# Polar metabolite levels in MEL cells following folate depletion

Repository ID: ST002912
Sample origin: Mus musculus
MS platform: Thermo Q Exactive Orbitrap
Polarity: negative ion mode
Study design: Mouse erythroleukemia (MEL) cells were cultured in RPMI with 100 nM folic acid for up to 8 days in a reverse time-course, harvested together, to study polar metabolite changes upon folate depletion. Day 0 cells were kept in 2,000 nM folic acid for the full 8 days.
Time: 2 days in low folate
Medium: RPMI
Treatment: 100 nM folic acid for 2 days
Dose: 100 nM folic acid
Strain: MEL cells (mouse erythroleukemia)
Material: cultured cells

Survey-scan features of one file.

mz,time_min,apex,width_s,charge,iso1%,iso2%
644.143,10.17,1.4e5,11,-,-,-
171.067,10.17,1.2e5,9,-,-,-
130.015,10.17,1.1e5,43,-,-,-
153.037,10.17,1.1e5,9,-,-,-
184.002,10.17,9.6e4,9,-,-,-
675.124,10.20,4.9e5,9,-,-,-
489.078,10.20,2.7e5,11,-,-,-
192.991,10.20,2.5e5,11,-,-,-
83.014,10.20,2.0e5,14,-,-,-
393.015,10.20,1.4e5,9,-,-,-
122.025,10.20,1.1e5,53,-,-,-
375.013,10.20,1.1e5,9,-,-,-
162.041,10.20,9.3e4,14,-,-,-
506.092,10.20,6.0e4,11,1,15,-
175.088,10.24,2.5e5,11,-,-,-
298.071,10.24,2.2e5,14,-,-,-
256.024,10.24,1.9e5,14,-,-,-
323.063,10.24,1.7e5,18,-,-,-
88.988,10.24,1.4e5,44,-,-,-
143.047,10.24,1.2e5,11,-,-,-
127.898,10.24,1.1e5,11,-,-,-
804.094,10.24,1.0e5,16,-,-,-
90.028,10.24,6.4e4,16,-,-,-
177.005,10.24,6.3e4,14,-,-,-
95.980,10.28,4.2e5,36,-,-,-
323.030,10.28,3.9e5,14,-,-,-
243.099,10.28,3.4e5,16,-,-,-
331.049,10.28,3.1e5,11,-,-,-
96.978,10.28,2.7e5,23,-,-,-
175.102,10.28,2.5e5,11,-,-,-
73.030,10.28,2.3e5,21,-,-,-
368.032,10.28,1.9e5,11,-,-,-
507.055,10.28,1.8e5,9,1,24,-
311.170,10.28,1.8e5,345,-,-,-
234.026,10.28,9.9e4,16,-,-,-
789.146,10.28,9.9e4,9,-,-,-
335.027,10.28,8.4e4,11,-,-,-
453.016,10.28,7.5e4,11,-,-,-
144.031,10.28,5.9e4,9,-,-,-
628.061,10.32,5.4e5,16,1,18,-
306.068,10.32,3.0e5,9,-,-,-
322.046,10.32,2.3e5,14,-,-,-
423.002,10.32,1.6e5,14,-,-,-
289.021,10.32,1.3e5,18,-,-,-
644.028,10.32,1.2e5,14,-,-,-
290.089,10.32,1.1e5,11,-,-,-
191.998,10.32,1.0e5,9,-,-,-
112.041,10.32,1.0e5,18,-,-,-
710.054,10.32,1.0e5,9,-,-,-
122.968,10.32,1.0e5,25,-,-,-
443.142,10.32,8.7e4,23,-,-,-
96.985,10.32,7.7e4,11,-,-,-
91.022,10.32,7.7e4,21,-,-,-
245.034,10.32,7.7e4,23,-,-,-
163.062,10.32,5.8e4,25,-,-,-
143.035,10.32,5.6e4,11,-,-,-
226.182,10.32,3.3e4,9,-,-,-
377.014,10.36,2.7e5,11,-,-,-
246.969,10.36,2.5e5,11,-,-,-
164.057,10.36,2.4e5,16,-,-,-
203.068,10.36,1.9e5,25,-,-,-
120.030,10.36,1.5e5,14,-,-,-
144.067,10.36,9.8e4,32,-,-,-
184.002,10.36,6.5e4,11,-,-,-
137.025,10.36,5.7e4,16,-,-,-
379.030,10.39,6.0e5,11,-,-,-
76.970,10.39,5.0e5,200,-,-,-
175.018,10.39,4.9e5,18,-,-,-
382.552,10.39,4.6e5,14,-,-,-
254.698,10.39,2.4e5,11,-,-,-
432.560,10.39,1.7e5,16,-,-,-
103.999,10.39,1.6e5,80,-,-,-
111.020,10.39,1.4e5,21,-,-,-
190.973,10.39,1.3e5,16,-,-,-
94.993,10.39,1.2e5,34,-,-,-
280.021,10.39,1.1e5,11,-,-,-
232.925,10.39,1.1e5,23,-,-,-
278.035,10.39,8.2e4,14,-,-,-
124.041,10.39,7.7e4,34,-,-,-
168.082,10.39,7.3e4,18,-,-,-
127.052,10.39,6.5e4,7,-,-,-
281.055,10.39,5.3e4,14,-,-,-
324.947,10.39,4.0e4,9,-,-,-
127.999,10.43,2.6e5,46,-,-,-
363.099,10.43,2.4e5,14,-,-,-
171.042,10.43,2.0e5,16,-,-,-
410.565,10.43,1.7e5,14,-,-,-
260.089,10.43,1.5e5,32,-,-,-
80.965,10.43,1.3e5,43,-,-,-
132.868,10.43,1.1e5,23,-,-,-
866.131,10.43,9.4e4,18,-,-,-
308.100,10.43,7.9e4,21,-,-,-
377.044,10.43,7.5e4,9,-,-,-
226.997,10.43,7.4e4,16,-,-,-
172.971,10.43,7.1e4,27,-,-,-
129.093,10.43,6.5e4,14,-,-,-
177.041,10.43,6.5e4,18,-,-,-
356.977,10.43,5.8e4,27,-,-,-
191.108,10.43,5.5e4,18,-,-,-
428.059,10.43,4.9e4,11,-,-,-
